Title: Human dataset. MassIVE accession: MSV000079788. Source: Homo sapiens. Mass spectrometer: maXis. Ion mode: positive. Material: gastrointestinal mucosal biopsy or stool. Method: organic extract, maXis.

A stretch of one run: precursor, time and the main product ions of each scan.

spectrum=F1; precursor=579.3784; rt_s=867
[184.0770,87]
[268.3087,108]
[307.1641,106]
[377.1548,87]
[380.2804,89]
[390.0370,85]
[428.3468,112]
[521.2974,110]
[577.3448,87]
[577.4412,125]
[579.3741,1000]

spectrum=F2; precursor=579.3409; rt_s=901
[148.0343,78]
[185.0843,89]
[298.0971,119]
[300.0840,77]
[327.2155,84]
[329.2434,82]
[343.2206,90]
[408.4534,101]
[493.2415,113]
[514.9552,109]
[534.2950,90]
[559.2389,90]
[576.4277,78]
[579.3393,1000]

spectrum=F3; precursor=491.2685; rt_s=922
[184.0584,155]
[187.1210,140]
[192.0251,127]
[229.0955,142]
[286.0866,134]
[287.1736,160]
[308.7865,160]
[334.7925,119]
[433.2128,189]
[435.3627,165]
[479.3421,152]
[488.3362,158]
[489.2441,137]
[491.2719,1000]

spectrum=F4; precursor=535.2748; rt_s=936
[170.0402,93]
[171.8437,84]
[184.9619,88]
[247.1969,119]
[264.2409,86]
[271.1285,96]
[312.1660,98]
[315.1265,99]
[449.1790,104]
[479.1775,94]
[487.2712,89]
[532.3423,84]
[533.2726,88]
[535.2742,1000]

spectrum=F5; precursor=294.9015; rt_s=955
[98.9492,111]
[115.9491,603]
[116.9493,95]
[117.9460,1000]
[126.9508,103]
[128.9450,102]
[133.9598,163]
[158.9408,264]
[197.9284,92]
[225.1135,98]
[231.9370,98]
[252.9366,113]
[278.0683,98]
[293.1578,94]

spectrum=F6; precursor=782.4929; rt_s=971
[146.9687,879]
[184.0598,200]
[387.2469,109]
[441.2064,163]
[577.4714,469]
[578.4595,295]
[579.4671,112]
[590.4061,109]
[599.4451,560]
[600.4487,190]
[723.4322,351]
[724.4318,361]
[725.4297,145]
[782.4919,1000]

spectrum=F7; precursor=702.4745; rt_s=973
[135.1043,48]
[154.9964,51]
[184.0564,48]
[265.2272,66]
[279.2424,136]
[308.2664,47]
[313.2430,93]
[339.2563,1000]
[340.2590,202]
[364.2236,168]
[365.2302,66]
[561.4654,60]
[562.4751,62]
[563.4835,94]

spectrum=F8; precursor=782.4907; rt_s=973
[146.9681,1000]
[184.0560,114]
[577.4634,278]
[578.4648,120]
[599.4423,517]
[600.4461,186]
[601.4492,69]
[723.4229,516]
[724.4261,241]
[725.4301,84]
[782.4916,811]

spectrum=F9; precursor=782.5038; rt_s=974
[146.9704,1000]
[184.0589,91]
[467.2154,58]
[577.4713,291]
[578.4757,127]
[599.4521,484]
[600.4545,205]
[601.4588,51]
[723.4340,467]
[724.4370,182]
[725.4393,45]
[782.5041,646]

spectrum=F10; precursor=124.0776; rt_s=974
[91.1124,78]
[94.0557,75]
[95.0629,79]
[97.0669,86]
[97.8798,82]
[107.0495,284]
[108.0562,71]
[109.0690,53]
[120.0678,72]
[120.9553,81]
[121.0668,123]
[124.0769,1000]

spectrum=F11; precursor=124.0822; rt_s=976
[92.9691,124]
[105.9279,100]
[107.0545,106]
[109.9339,171]
[110.0923,135]
[124.0823,1000]

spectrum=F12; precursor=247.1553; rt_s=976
[107.0563,92]
[124.0818,1000]
[125.0837,112]
[148.0803,348]
[165.1062,130]
[189.1048,44]

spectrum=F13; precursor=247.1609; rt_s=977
[107.0586,80]
[124.0845,1000]
[125.0862,74]
[148.0837,363]
[165.1090,146]

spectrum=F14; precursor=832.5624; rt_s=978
[146.9786,485]
[184.0701,721]
[207.9942,145]
[283.0108,139]
[341.2977,151]
[627.5190,300]
[628.5255,105]
[649.4997,1000]
[650.5013,444]
[651.5002,183]
[773.4894,930]
[774.4943,284]
[775.4982,155]
[832.5620,622]

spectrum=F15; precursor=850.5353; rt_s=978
[146.9776,485]
[184.0681,206]
[275.9603,74]
[478.3171,116]
[504.3312,200]
[577.5012,158]
[578.5016,176]
[599.4843,258]
[600.4887,113]
[723.4745,430]
[724.4739,263]
[782.5457,1000]
[783.5503,430]
[784.5550,147]

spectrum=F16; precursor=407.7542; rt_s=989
[125.0004,602]
[151.0205,310]
[163.0160,1000]
[181.0273,294]
[184.0742,313]
[189.0060,323]
[333.1502,375]
[335.1662,916]
[336.1787,358]
[337.1833,667]
[353.1766,550]
[354.1912,379]
[355.1938,952]
[356.1916,313]

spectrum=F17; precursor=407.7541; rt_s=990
[125.0003,311]
[163.0148,713]
[179.0504,528]
[181.0286,419]
[239.2362,497]
[331.1372,318]
[333.1492,512]
[335.1645,786]
[336.1746,311]
[337.1816,954]
[338.1837,386]
[353.1764,441]
[355.1912,1000]
[356.1955,366]

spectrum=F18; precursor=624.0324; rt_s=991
[393.9692,40]
[475.9929,42]
[477.9896,55]
[540.0045,143]
[558.0159,46]
[622.0285,1000]

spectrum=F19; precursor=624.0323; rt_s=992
[393.9695,41]
[477.9870,68]
[540.0054,134]
[558.0154,43]
[622.0286,1000]

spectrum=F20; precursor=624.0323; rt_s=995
[477.9881,68]
[540.0056,153]
[558.0153,44]
[622.0285,1000]

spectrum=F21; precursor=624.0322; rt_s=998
[477.9888,68]
[540.0052,127]
[558.0146,53]
[622.0283,1000]

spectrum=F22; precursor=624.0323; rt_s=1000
[477.9882,56]
[540.0045,135]
[558.0150,43]
[622.0282,1000]

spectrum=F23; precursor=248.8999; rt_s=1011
[113.9634,156]
[115.9591,1000]
[115.9768,131]
[124.0848,157]
[128.8941,131]
[133.9672,174]
[141.9543,156]
[150.9060,138]
[168.9213,182]
[177.9153,132]
[185.9278,165]
[189.9476,156]
[206.0808,147]
[222.9268,136]
